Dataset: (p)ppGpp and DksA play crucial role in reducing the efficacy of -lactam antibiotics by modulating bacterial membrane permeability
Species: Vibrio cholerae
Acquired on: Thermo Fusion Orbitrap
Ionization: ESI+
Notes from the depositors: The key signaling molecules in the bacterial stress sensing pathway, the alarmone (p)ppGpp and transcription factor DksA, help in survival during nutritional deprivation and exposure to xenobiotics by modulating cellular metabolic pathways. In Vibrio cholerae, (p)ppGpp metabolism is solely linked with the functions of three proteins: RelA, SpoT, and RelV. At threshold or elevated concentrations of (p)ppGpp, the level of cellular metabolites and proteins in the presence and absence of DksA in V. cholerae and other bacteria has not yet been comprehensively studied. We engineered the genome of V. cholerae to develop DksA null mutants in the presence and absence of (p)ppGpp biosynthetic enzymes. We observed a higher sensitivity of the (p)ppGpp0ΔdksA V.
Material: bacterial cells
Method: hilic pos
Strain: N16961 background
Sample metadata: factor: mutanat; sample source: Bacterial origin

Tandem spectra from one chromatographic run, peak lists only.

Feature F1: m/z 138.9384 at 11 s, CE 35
69.034 (93)
91.909 (96)
109.968 (84)
121.040 (100)

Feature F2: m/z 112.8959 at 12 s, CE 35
50.609 (18)
55.297 (17)
78.177 (22)
78.761 (20)
80.490 (19)
101.638 (21)
104.107 (23)
112.896 (100)

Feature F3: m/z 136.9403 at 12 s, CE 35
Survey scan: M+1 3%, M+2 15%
73.953 (77)
119.036 (100)

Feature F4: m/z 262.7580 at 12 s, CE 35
59.050 (7)
112.896 (100)
114.894 (59)
134.975 (4)
215.195 (4)
258.851 (4)

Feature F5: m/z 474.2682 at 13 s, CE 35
51.937 (32)
100.026 (35)
112.896 (95)
114.894 (100)
116.891 (41)
222.814 (35)
225.278 (33)
230.113 (35)
315.910 (34)
437.968 (41)

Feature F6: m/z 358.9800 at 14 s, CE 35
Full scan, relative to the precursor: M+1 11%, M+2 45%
53.084 (10)
68.918 (9)
88.022 (66)
91.987 (8)
112.896 (18)
116.053 (100)
156.855 (9)
156.863 (9)
167.090 (9)
229.973 (16)
260.778 (9)
288.249 (9)
305.273 (9)
328.312 (12)
358.981 (59)

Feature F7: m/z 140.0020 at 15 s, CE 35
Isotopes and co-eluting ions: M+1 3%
56.500 (91)
69.034 (100)
69.153 (96)
88.417 (84)
107.917 (96)
109.799 (91)

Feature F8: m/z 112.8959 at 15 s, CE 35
85.102 (21)
93.936 (22)
112.896 (100)

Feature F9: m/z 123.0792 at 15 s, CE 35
62.488 (38)
72.732 (37)
75.635 (37)
77.225 (37)
80.050 (55)
80.360 (35)
80.603 (34)
82.053 (100)
85.814 (34)
92.236 (37)

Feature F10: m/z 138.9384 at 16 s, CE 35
55.353 (28)
56.106 (25)
63.128 (25)
68.725 (27)
69.034 (100)
100.917 (25)

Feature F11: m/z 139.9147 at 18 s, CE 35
52.647 (62)
54.139 (66)
54.761 (63)
66.059 (66)
69.034 (100)
89.825 (72)
94.734 (71)
97.688 (66)
113.480 (67)

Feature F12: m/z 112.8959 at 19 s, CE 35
52.735 (20)
54.055 (17)
55.419 (19)
59.855 (18)
74.776 (20)
96.352 (18)
98.375 (18)
111.323 (20)
112.896 (100)

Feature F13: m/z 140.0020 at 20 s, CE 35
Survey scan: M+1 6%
55.055 (42)
69.034 (100)
79.006 (47)
98.964 (40)
130.060 (46)

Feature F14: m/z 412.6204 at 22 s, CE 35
64.916 (10)
100.959 (10)
112.896 (100)
114.893 (63)
159.172 (8)
238.195 (10)
264.756 (14)
306.122 (10)

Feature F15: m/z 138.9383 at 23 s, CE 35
56.013 (44)
69.034 (100)
93.045 (31)
94.095 (30)
94.105 (25)

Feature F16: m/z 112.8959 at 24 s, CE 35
59.048 (19)
63.983 (21)
70.929 (18)
112.896 (100)

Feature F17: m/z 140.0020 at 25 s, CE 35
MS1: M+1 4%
69.034 (96)
90.982 (90)
92.111 (100)
103.098 (88)

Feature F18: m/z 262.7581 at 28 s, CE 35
57.980 (4)
59.049 (10)
82.043 (4)
93.862 (4)
112.896 (100)
114.893 (48)
117.939 (4)
180.125 (4)
193.892 (4)

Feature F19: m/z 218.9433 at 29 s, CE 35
89.076 (52)
97.899 (57)
127.044 (58)
136.941 (100)
160.944 (52)
195.216 (54)

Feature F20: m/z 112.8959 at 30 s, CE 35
50.090 (24)
58.786 (20)
112.896 (100)

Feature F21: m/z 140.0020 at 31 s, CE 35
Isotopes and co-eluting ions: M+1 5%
51.370 (80)
55.562 (88)
59.294 (100)
67.974 (93)
69.034 (100)
95.861 (85)
106.742 (98)

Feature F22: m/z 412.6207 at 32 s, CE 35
105.006 (10)
107.884 (10)
112.896 (100)
114.893 (77)
262.759 (19)
268.022 (12)
282.260 (12)
358.801 (11)
364.363 (13)

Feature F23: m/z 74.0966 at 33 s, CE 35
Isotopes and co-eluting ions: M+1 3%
66.432 (4)
74.097 (100)

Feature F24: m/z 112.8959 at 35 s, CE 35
55.024 (25)
80.048 (19)
112.896 (100)

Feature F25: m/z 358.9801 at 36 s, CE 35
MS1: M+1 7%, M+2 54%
58.089 (9)
72.081 (12)
80.068 (10)
88.022 (60)
112.896 (19)
116.053 (100)
130.991 (10)
180.929 (9)
180.968 (9)
229.973 (13)
253.080 (10)
257.173 (9)
358.981 (59)

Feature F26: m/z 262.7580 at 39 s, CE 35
57.070 (5)
57.995 (4)
59.049 (14)
60.053 (7)
103.076 (5)
111.923 (4)
112.896 (100)
114.893 (53)
177.043 (5)

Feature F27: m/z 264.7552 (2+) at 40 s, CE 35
58.120 (8)
65.644 (9)
68.254 (9)
70.537 (8)
73.273 (8)
85.774 (7)
92.116 (11)
96.246 (9)
112.896 (67)
113.059 (9)
114.894 (100)
116.892 (12)
146.738 (8)
161.665 (8)
173.535 (23)
184.746 (9)
333.466 (10)
379.433 (10)

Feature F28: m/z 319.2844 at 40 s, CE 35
56.992 (11)
59.049 (12)
89.977 (10)
112.896 (100)
149.971 (11)
149.979 (18)
149.994 (21)
184.874 (11)
200.008 (10)
203.192 (11)
216.999 (11)
264.987 (11)
276.934 (11)
310.201 (10)

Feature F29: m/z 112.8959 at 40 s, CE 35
69.178 (18)
71.431 (17)
71.471 (17)
72.534 (18)
73.128 (15)
73.776 (18)
75.395 (16)
83.032 (22)
90.517 (17)
108.218 (19)
112.896 (100)

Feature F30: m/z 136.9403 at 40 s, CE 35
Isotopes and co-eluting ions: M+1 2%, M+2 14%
52.947 (68)
53.048 (61)
81.070 (100)
125.911 (69)

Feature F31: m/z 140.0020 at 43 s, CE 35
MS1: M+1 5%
69.034 (100)
123.933 (40)
131.839 (44)

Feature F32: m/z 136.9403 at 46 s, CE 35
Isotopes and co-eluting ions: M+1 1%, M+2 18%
60.948 (43)
81.070 (100)

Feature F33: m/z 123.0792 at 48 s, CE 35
50.906 (39)
67.889 (35)
74.905 (47)
80.050 (41)
81.008 (35)
82.053 (100)

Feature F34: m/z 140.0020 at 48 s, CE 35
58.065 (89)
60.048 (82)
69.034 (100)
132.834 (82)

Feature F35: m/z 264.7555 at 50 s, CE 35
84.906 (11)
86.985 (14)
112.896 (72)
114.894 (100)
116.891 (19)
150.167 (14)
252.003 (14)

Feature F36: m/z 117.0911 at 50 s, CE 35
59.061 (21)
70.063 (18)
72.045 (71)
72.081 (100)

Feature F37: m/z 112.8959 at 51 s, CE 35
51.607 (53)
64.557 (49)
112.896 (100)

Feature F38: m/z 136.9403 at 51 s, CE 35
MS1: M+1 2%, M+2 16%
51.104 (80)
55.447 (64)
58.105 (65)
61.282 (66)
67.492 (63)
70.576 (64)
72.674 (70)
74.545 (59)
81.070 (100)
84.589 (63)
99.345 (68)

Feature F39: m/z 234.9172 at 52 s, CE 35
59.049 (28)
101.060 (100)
136.941 (54)
159.902 (17)

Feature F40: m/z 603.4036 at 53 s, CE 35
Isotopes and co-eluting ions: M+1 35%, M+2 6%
59.061 (100)
545.352 (16)

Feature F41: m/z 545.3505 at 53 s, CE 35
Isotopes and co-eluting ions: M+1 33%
59.061 (100)

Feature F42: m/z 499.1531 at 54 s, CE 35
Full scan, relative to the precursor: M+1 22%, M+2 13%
52.989 (2)
62.081 (2)
73.878 (2)
88.926 (3)
107.072 (2)
111.978 (2)
142.912 (2)
155.115 (2)
244.868 (2)
364.659 (3)
499.155 (100)

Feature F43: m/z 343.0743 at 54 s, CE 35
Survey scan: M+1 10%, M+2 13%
106.002 (11)
138.098 (12)
138.890 (10)
343.075 (100)

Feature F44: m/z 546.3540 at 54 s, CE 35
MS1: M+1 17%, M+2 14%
59.061 (100)
60.064 (5)

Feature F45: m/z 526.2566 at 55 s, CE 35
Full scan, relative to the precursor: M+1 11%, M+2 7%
52.951 (2)
78.043 (3)
150.969 (2)
164.894 (2)
200.847 (2)
328.777 (2)
401.268 (13)
445.293 (15)
446.298 (42)
526.259 (100)

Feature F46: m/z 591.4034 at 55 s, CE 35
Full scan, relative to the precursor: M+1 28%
59.061 (100)
107.048 (3)
133.086 (3)
144.854 (3)
164.072 (3)
332.221 (3)
444.024 (3)
495.391 (6)
512.418 (5)

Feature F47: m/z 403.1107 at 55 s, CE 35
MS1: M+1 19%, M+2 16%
99.044 (8)
111.971 (8)
139.848 (8)
225.182 (8)
238.180 (7)
251.929 (8)
356.018 (8)
403.112 (100)

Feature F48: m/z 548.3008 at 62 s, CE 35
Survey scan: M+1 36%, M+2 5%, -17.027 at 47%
119.086 (100)
133.065 (15)
209.129 (6)
218.130 (3)
263.129 (6)
292.203 (16)
293.206 (4)
512.423 (3)
530.434 (56)
531.276 (9)
531.437 (35)

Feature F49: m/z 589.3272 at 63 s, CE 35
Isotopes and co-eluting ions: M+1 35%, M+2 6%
59.061 (100)

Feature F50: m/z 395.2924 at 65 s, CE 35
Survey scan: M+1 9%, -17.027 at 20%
57.070 (4)
303.191 (4)
304.194 (5)
377.264 (32)
378.268 (100)

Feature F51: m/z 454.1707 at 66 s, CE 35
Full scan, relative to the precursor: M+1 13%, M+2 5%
453.169 (19)
454.173 (100)
